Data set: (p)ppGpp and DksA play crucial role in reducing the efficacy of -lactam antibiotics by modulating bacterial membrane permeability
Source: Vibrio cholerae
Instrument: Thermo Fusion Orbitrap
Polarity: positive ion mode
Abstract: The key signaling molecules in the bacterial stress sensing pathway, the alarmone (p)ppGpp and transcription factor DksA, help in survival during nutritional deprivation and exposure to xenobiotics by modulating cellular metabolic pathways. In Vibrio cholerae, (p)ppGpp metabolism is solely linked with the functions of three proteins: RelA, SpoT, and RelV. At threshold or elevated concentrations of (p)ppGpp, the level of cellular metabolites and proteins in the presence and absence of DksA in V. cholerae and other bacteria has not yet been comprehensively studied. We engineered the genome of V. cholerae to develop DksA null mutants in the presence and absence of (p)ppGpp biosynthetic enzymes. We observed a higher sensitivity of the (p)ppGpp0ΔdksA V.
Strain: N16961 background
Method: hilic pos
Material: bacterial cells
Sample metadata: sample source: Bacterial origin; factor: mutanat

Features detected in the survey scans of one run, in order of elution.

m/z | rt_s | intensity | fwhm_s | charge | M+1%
532.5617 | 1192 | 5.4e3 | 11 | - | -
362.7145 | 1192 | 5.4e3 | 25 | - | -
139.1230 | 1194 | 3.2e4 | 27 | - | -
242.7948 | 1194 | 2.8e4 | 130 | - | -
318.7248 | 1194 | 2.1e4 | 44 | - | -
237.2326 | 1194 | 2.0e4 | 14 | - | -
392.6578 | 1194 | 1.1e4 | 128 | - | -
97.0761 | 1194 | 7.8e3 | 36 | - | -
424.6968 | 1194 | 7.6e3 | 36 | - | -
495.6008 | 1194 | 7.1e3 | 21 | - | -
302.7455 | 1194 | 6.7e3 | 23 | - | -
286.7766 | 1194 | 6.0e3 | 23 | - | -
410.7204 | 1194 | 5.8e3 | 20 | - | -
223.2169 | 1196 | 1.5e4 | 11 | - | -
708.5117 | 1196 | 6.8e3 | 18 | - | -
112.0506 | 1196 | 6.3e3 | 25 | - | -
388.7201 | 1196 | 5.6e3 | 16 | - | -
482.5587 | 1196 | 5.4e3 | 18 | - | -
562.4834 | 1196 | 5.3e3 | 18 | - | -
663.4537 | 1197 | 7.9e4 | 23 | 1 | 49
195.1856 | 1197 | 7.0e4 | 12 | 1 | 14
721.5069 | 1197 | 5.7e4 | 21 | 1 | 49
515.4130 | 1197 | 4.6e4 | 21 | 1 | 44
701.4097 | 1197 | 3.1e4 | 23 | 1 | 44
573.4662 | 1197 | 2.0e4 | 23 | 1 | 39
302.7507 | 1197 | 1.9e4 | 41 | - | -
300.7534 | 1197 | 1.6e4 | 39 | - | -
209.2012 | 1197 | 1.4e4 | 16 | - | -
537.3949 | 1197 | 1.1e4 | 14 | - | -
324.7115 | 1197 | 7.8e3 | 51 | - | -
454.6052 | 1197 | 7.8e3 | 18 | - | -
450.6162 | 1197 | 6.9e3 | 21 | - | -
546.6532 | 1197 | 6.9e3 | 37 | - | -
618.4444 | 1197 | 6.8e3 | 20 | - | -
426.6945 | 1197 | 6.8e3 | 14 | - | -
380.7070 | 1197 | 6.6e3 | 37 | - | -
394.3469 | 1197 | 5.6e3 | 34 | - | -
452.6092 | 1197 | 5.5e3 | 16 | - | -
94.9297 | 1199 | 6.7e4 | 185 | - | -
288.2898 | 1199 | 2.5e4 | 23 | - | -
